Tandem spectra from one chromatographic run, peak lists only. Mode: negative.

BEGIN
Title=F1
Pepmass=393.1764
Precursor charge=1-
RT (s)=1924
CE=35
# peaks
160.9841;8  171.0972;2  173.0221;4
191.0592;3  233.1465;12  249.2289;3
263.1573;25  293.0215;4  347.1294;4
349.2173;100  351.3451;3  377.2104;6
END

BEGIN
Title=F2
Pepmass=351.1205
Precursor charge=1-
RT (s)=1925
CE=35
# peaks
113.1192;9  118.8952;9  138.0873;86
143.1554;9  171.1199;51  182.1066;7
189.1084;98  224.0878;4  228.0897;3
231.1284;24  233.0816;4  259.1335;52
261.0998;42  262.9915;6  270.8133;4
273.2165;5  277.1672;52  289.2125;24
291.3051;92  293.0555;8  303.1579;10
305.1166;7  307.1384;30  308.1475;3
315.3217;6  321.2648;38  333.1706;100
336.1625;5
END

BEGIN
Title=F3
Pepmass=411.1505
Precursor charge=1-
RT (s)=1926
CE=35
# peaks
124.9230;5  129.0131;4  138.8229;3
157.0379;19  159.1986;3  161.0145;31
169.1503;3  174.9775;41  191.2338;2
201.2149;5  233.0307;6  235.1880;98
241.1666;3  275.2238;3  277.1634;2
278.0689;6  279.2357;75  293.2652;10
322.2326;2  331.2277;8  337.1514;4
349.2515;35  351.2266;74  364.1883;10
365.1888;33  367.2008;3  375.2801;14
393.2657;100
END

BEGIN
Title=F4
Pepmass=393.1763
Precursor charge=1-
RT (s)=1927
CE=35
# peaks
125.0231;3  160.9967;18  178.9321;3
233.0806;15  263.1605;74  275.2452;2
291.1968;9  293.0484;3  305.1985;4
335.2150;8  349.2394;100  351.2827;5
365.0291;2  377.2196;15
END

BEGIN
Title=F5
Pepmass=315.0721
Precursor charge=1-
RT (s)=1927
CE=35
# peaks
109.0000;6  152.9516;100
END

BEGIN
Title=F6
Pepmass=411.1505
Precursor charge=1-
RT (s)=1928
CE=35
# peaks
128.8469;8  131.0214;3  144.9961;4
156.1838;4  156.9982;27  158.9165;6
161.0568;35  175.0471;35  206.0421;6
217.0370;3  233.1848;9  235.0794;91
249.2006;6  274.9600;4  277.2087;9
278.1635;21  279.2483;76  293.0526;8
294.0255;6  305.0736;9  307.2884;5
349.1315;36  351.1469;62  364.0562;26
367.2647;6  368.2191;4  375.1550;14
393.1139;100
END

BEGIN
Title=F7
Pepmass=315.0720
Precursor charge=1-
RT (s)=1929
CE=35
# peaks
108.9617;6  152.9527;100
END

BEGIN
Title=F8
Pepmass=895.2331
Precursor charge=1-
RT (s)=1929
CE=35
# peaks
314.3084;9  411.2787;4  415.2985;3
433.3584;5  447.1603;100  480.4968;7
482.8925;6  565.4009;3  567.4592;3
571.3080;17  575.2310;8  579.2816;4
683.6248;8  715.2841;7  746.2958;3
749.2505;10  767.9678;8  769.7586;4
807.4084;9  817.5036;10  828.7985;7
835.4376;7  847.1915;3  848.9583;7
850.2267;12  877.2996;3
END

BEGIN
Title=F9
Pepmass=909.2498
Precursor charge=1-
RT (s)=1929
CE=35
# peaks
427.2800;14  447.1237;26  453.4820;14
523.3615;48  532.2758;21  675.0715;32
747.1274;23  777.2892;19  789.1634;29
803.4361;14  829.0826;100
END

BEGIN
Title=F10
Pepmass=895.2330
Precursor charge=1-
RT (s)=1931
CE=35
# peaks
412.4557;8  429.3857;4  447.2641;100
448.1952;4  450.1468;7  462.1761;15
497.1492;10  504.9666;6  529.2238;15
581.5359;3  645.0669;9  692.0414;11
703.3559;15  775.3799;2  850.8434;17
876.8427;7
END

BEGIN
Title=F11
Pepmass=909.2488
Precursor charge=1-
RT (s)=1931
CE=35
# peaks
370.0214;22  410.9578;25  447.2050;67
469.1125;23  600.3255;22  627.3315;100
676.2817;48  747.1437;17  795.5092;54
819.2923;13  831.3788;22  865.4382;52
879.3657;60  891.3513;30
END

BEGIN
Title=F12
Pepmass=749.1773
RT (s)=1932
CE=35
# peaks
287.7844;21  295.1350;31  301.1432;100
412.3119;20  436.2306;12  461.3924;12
544.8986;11  551.2709;11  554.1543;15
561.6032;9  572.0586;10  587.0837;23
589.2387;16  619.5743;11  620.5375;9
628.3672;17  631.5380;10  634.1354;21
642.9655;16  645.3809;17  661.2307;37
675.1384;40  685.1142;9  686.5810;29
704.1372;15  705.4676;15  716.3821;17
730.5289;30
END

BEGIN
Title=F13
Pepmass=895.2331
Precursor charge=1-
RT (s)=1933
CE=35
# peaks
251.8462;31  392.4362;16  500.1099;95
502.2034;14  714.9094;69  733.0911;31
763.2438;18  776.6415;73  786.8641;97
805.4952;30  810.3402;21  828.4573;11
834.4892;42  852.1166;99  876.1855;27
877.7009;63  878.6318;100
END

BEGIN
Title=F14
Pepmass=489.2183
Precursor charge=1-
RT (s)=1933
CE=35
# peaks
360.3000;2  396.3351;3  443.3191;100
445.2236;2  453.3167;3  471.1617;18
END

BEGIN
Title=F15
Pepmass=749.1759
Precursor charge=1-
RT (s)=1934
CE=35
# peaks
243.0537;21  301.3258;100  337.1433;19
354.0774;10  354.8125;20  427.3107;13
438.2446;21  447.1041;34  509.2970;15
514.4859;19  527.3059;30  593.4214;17
596.3585;10  597.3471;21  624.8599;19
627.3735;10  629.2637;36  632.7291;13
641.8923;18  643.4481;21  644.3280;10
649.9487;19  652.3269;19  684.2140;18
704.9477;96  718.4907;25  730.2043;10
730.9893;51
END

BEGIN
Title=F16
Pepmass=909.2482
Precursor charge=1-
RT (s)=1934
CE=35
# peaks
332.1524;18  427.1292;63  488.3806;25
499.9900;49  576.2894;33  602.9592;69
625.1039;29  682.4257;100  712.7323;36
723.3107;31  728.4155;56  748.6104;51
779.7526;38  872.3979;69  888.1511;82
892.2881;53
END

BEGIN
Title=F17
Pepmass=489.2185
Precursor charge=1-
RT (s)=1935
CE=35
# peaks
396.3217;3  443.2566;100  471.1639;5
END

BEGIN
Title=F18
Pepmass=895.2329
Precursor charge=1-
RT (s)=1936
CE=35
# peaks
341.2386;9  364.2435;11  408.1843;9
428.0569;15  429.9990;12  447.2997;10
466.1095;6  492.3096;7  500.3080;11
623.4820;11  669.5108;15  734.1067;7
737.6070;6  762.3923;61  781.2709;13
798.1348;10  836.5465;25  851.9989;100
852.8488;10
END

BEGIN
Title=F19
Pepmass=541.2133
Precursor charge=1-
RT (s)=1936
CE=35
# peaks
180.0570;5  202.9742;5  261.2545;11
307.1785;8  323.2113;8  361.3986;15
365.3274;9  378.0306;11  379.2433;100
406.8942;5  409.1349;5  410.2842;6
418.7803;8  421.3265;7  426.3279;9
439.1727;8  457.2607;7  479.3890;8
481.3563;18  482.0860;7  493.3972;10
495.2763;66  496.6733;19  497.4738;10
502.9647;17  511.3716;7  523.2493;56
524.3839;7
END

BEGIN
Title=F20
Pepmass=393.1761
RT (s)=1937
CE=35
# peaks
143.1283;4  151.1749;4  161.0931;18
169.0024;9  181.0599;3  212.9968;19
231.2399;10  241.2234;3  260.9951;10
266.9609;51  289.0491;7  292.0056;4
293.1212;6  307.9869;3  317.3292;3
321.0235;8  331.2151;5  345.3105;5
347.1477;100  349.2856;10  363.2986;14
375.1924;15  378.1875;9
END

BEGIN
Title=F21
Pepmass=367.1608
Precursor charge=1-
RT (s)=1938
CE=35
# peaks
116.8532;2  125.0468;13  127.0692;9
141.0407;3  143.0402;6  144.9594;14
146.9653;8  154.9611;10  157.1346;3
159.0203;4  160.9557;4  170.9719;32
172.9495;26  178.9277;7  183.0965;16
186.9897;2  188.9962;2  200.9359;9
202.8417;4  219.1016;4  275.0896;6
323.2663;4  325.1859;2  337.3778;2
349.2311;64  351.1816;100  358.1369;4
END

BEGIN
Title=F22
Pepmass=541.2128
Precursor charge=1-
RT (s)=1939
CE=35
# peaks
237.9563;6  288.1476;3  289.1651;2
317.1666;6  323.1810;6  359.3552;3
361.3067;11  366.9224;4  373.1589;8
377.1134;5  379.2177;82  411.2204;12
431.2316;4  451.2573;7  453.3158;3
457.0139;2  461.3322;4  463.3700;3
479.1439;6  493.2676;5  495.2619;100
496.3372;4  497.3316;12  503.0406;7
505.2582;5  511.3608;6  513.3707;3
523.2355;37
END

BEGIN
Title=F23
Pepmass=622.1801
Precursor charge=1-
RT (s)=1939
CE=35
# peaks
298.1046;2  373.1066;4  460.1346;100
535.2144;3  574.2255;3  578.3000;5
END

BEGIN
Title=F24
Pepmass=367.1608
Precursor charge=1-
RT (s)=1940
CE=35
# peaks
117.1155;7  124.9634;14  127.0573;5
141.0007;6  143.0090;2  145.0700;20
147.0518;9  154.9619;19  157.1002;4
158.9152;5  171.0487;34  172.9482;39
178.9159;8  183.0490;21  189.0184;7
201.0670;5  202.9305;2  205.2541;4
219.1258;7  249.1729;2  321.3052;4
323.1518;4  349.1964;49  351.1916;100
END

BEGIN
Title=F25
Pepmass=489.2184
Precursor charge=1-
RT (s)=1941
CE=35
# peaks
143.0590;3  179.0360;3  210.1326;2
254.1074;17  272.1051;31  306.2326;3
328.1216;2  357.1279;2  361.2186;4
430.1649;2  444.2824;100  446.1484;6
454.2321;2  472.2133;14
END

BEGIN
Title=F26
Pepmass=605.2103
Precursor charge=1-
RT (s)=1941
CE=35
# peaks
393.0778;2  395.1437;5  411.2636;7
507.2320;3  551.1636;19  569.1999;46
587.2034;100
END

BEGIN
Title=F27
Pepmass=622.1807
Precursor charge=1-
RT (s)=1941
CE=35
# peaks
298.0839;3  373.2473;3  460.0936;100
535.3151;3  578.2344;6
END

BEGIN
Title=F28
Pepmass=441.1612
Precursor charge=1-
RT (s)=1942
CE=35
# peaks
164.9928;24  197.0665;48  233.2114;9
235.2453;16  249.2784;6  278.9602;14
321.3884;10  353.3735;16  357.1470;9
381.3167;53  395.2047;100  397.0632;41
421.0776;18  423.4048;28
END

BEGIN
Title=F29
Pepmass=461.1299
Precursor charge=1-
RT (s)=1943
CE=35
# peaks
167.1393;3  193.0469;14  299.2133;2
329.2353;12  337.0947;64  355.0908;100
417.0520;4
END

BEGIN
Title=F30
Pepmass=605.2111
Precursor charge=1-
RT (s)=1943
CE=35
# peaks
395.2713;3  411.2109;6  507.2624;3
551.2614;17  569.1702;36  587.1945;100
END

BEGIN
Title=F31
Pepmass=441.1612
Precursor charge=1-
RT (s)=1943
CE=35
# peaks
159.0023;16  196.9256;20  217.1673;14
235.0976;17  237.1340;14  252.2636;12
278.9713;28  331.3416;20  342.8397;40
351.1249;17  362.8653;50  387.1448;27
395.2394;100  397.2312;68  410.9789;37
423.3333;84
END

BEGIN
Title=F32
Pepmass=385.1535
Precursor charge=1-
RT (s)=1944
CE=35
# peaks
175.0703;32  179.1663;74  208.1265;14
221.0110;12  223.0277;100  252.8497;15
254.0840;7  265.0208;26  323.1799;27
324.3552;30  342.2659;23  349.1997;11
367.0363;39
END

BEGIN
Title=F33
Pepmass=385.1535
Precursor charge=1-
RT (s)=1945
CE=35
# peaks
172.8052;14  179.1011;29  201.1183;20
223.1770;67  253.2360;37  296.8328;31
325.3214;57  327.1323;34  338.3678;12
341.2263;20  367.3127;100  370.0015;65
END

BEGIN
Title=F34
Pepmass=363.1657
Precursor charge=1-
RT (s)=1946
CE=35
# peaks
112.9501;3  142.8904;3  147.0604;4
160.9029;10  178.9960;2  183.1524;4
201.1264;100  319.0800;2
END

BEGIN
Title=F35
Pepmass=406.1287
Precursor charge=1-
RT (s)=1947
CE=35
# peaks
128.0698;3  143.0976;6  179.1176;6
210.1902;6  254.1151;82  272.2026;100
277.1957;4  288.0727;10  306.1817;77
387.3316;3  388.2345;32
END

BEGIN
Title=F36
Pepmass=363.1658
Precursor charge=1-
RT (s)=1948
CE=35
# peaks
113.0790;4  147.0212;3  161.0897;7
165.1578;2  182.9767;3  201.0431;100
END

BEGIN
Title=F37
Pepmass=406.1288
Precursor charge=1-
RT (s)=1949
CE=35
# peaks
127.9431;4  143.0898;5  177.1464;2
179.0604;13  210.0966;9  254.1150;88
272.1363;100  277.1087;3  288.1015;13
306.0711;82  332.9792;3  388.0814;31
END

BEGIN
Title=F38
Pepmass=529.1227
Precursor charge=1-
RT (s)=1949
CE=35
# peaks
157.0909;10  263.1420;15  265.0579;10
272.2891;12  287.2062;20  321.8719;12
355.9846;10  366.2079;11  367.1329;39
395.0629;15  399.4143;14  405.3734;10
411.1759;21  413.7216;18  424.3543;17
439.1331;12  442.2485;40  445.3098;9
467.6539;10  469.2496;26  471.4656;13
483.0970;55  483.9276;16  485.2806;100
493.4297;57  497.1718;24  510.2869;21
511.1194;84
END

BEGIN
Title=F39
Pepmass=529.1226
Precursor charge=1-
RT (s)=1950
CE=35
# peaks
166.8240;11  175.9408;16  191.0840;6
311.3218;6  349.0545;8  353.2634;10
364.3690;24  367.0257;8  369.2629;19
382.3008;16  406.0904;12  407.1116;13
408.1408;8  414.2685;7  439.2762;7
442.2855;11  442.9578;15  449.3941;6
460.7173;8  467.2088;9  469.4044;10
471.0236;16  482.1959;8  483.2514;49
485.1039;50  493.0408;54  499.0172;7
511.4424;100
END

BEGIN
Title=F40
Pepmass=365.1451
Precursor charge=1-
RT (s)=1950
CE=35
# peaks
113.0545;3  158.9922;3  161.1144;18
188.9799;5  201.1935;3  202.1200;2
203.1558;4  233.0524;100  293.0810;9
347.2504;3
END

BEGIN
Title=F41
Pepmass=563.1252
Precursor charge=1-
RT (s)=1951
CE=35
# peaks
519.2243;100
END

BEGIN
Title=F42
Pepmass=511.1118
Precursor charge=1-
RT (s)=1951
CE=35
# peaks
193.0999;30  217.0712;5  249.2500;10
283.1994;20  285.1506;5  293.0859;5
330.9684;7  337.2504;5  345.9567;11
349.2697;36  355.3904;5  359.2357;9
361.2966;4  363.1920;10  367.2713;14
373.1071;6  421.2775;9  448.4310;11
450.2982;8  451.2250;11  453.2062;26
464.2654;11  465.3458;100  467.1985;40
468.6901;5  475.0977;12  481.2448;22
493.1727;85
END

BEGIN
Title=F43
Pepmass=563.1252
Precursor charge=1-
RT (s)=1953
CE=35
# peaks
519.1338;100
END

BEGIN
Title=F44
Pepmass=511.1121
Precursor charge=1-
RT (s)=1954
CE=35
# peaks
161.8346;6  187.0356;14  249.1019;6
261.1687;6  283.0198;10  325.0738;12
331.2142;10  337.0865;14  348.0671;10
349.1751;37  355.0741;13  369.1245;6
379.3957;11  421.1990;37  427.5013;13
445.9659;8  449.2781;12  451.1752;18
453.2106;30  463.4332;15  465.1335;100
467.0257;36  468.0692;23  475.1695;22
481.2454;73  492.2378;13  493.2886;99
494.1965;7
END

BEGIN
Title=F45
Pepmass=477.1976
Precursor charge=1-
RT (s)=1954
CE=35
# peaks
148.9360;12  160.8951;12  182.9661;6
191.0950;16  215.2071;3  220.9161;3
225.1012;3  233.0224;31  267.1239;5
293.0993;100  297.0973;5  309.0161;3
311.2296;6  313.9892;4  315.1287;5
327.0984;7  329.2106;4  345.1478;44
357.1036;11  367.2639;63  387.2052;33
399.3176;3  419.3613;3  431.2514;12
432.4126;3  433.4598;3  441.2219;9
459.3213;24
END

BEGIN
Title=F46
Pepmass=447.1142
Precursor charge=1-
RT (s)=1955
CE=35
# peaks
133.0025;2  135.0581;5  150.9489;20
151.9095;50  153.0234;7  160.9792;16
163.0816;42  175.0638;4  177.0802;23
178.9987;25  181.0751;2  187.0979;3
191.0974;2  193.0211;5  205.0903;2
207.0804;24  219.0715;10  225.1004;7
237.1469;4  253.1413;4  271.0689;51
297.1382;16  315.1891;100  357.1766;2
401.2807;3  403.2406;22  429.2569;15
END

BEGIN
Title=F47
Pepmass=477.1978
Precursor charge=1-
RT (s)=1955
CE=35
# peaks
148.9603;14  161.0939;13  183.0954;11
191.1606;10  220.9236;3  224.9842;7
231.1260;4  233.0935;58  235.2304;13
266.9987;5  293.1909;100  306.9752;4
315.0122;10  327.1226;13  330.3951;3
345.2676;51  348.1861;3  357.1742;20
361.2490;3  367.1494;67  369.2728;4
387.1070;20  403.1408;4  431.3849;6
433.1399;8  441.3499;8  458.8200;14
459.4584;25
END

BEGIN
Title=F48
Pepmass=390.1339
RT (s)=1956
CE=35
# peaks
254.1770;2  272.1465;3  288.0582;7
306.1859;100  372.1089;9
END

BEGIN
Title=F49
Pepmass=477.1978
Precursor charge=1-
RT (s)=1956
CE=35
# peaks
419.2155;100
END

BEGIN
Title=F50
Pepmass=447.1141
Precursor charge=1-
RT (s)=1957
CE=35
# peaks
132.9997;3  134.1056;5  151.0083;24
152.0293;52  153.0116;9  160.9131;19
163.0676;48  175.0678;5  177.0851;32
179.0743;32  187.1793;4  192.9772;6
195.0981;4  205.0608;5  207.0861;31
219.0870;11  225.1140;6  237.0800;10
261.1767;3  271.1693;66  297.0773;19
315.1329;100  357.0569;3  400.1718;3
401.2533;9  402.1751;6  403.2608;32
429.1715;15
END

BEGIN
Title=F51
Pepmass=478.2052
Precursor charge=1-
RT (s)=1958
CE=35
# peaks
419.2386;100
END

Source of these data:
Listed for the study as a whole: Petroselinum crispum, blank sample
Mass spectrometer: LTQ-FT (Thermo Fisher Scientific)
This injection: cultivar: Paramount; treatment: greenhouse grown; organism: Petroselinum crispum; tissue: shoot
Title: LC-MS analysis of parsley
Accession: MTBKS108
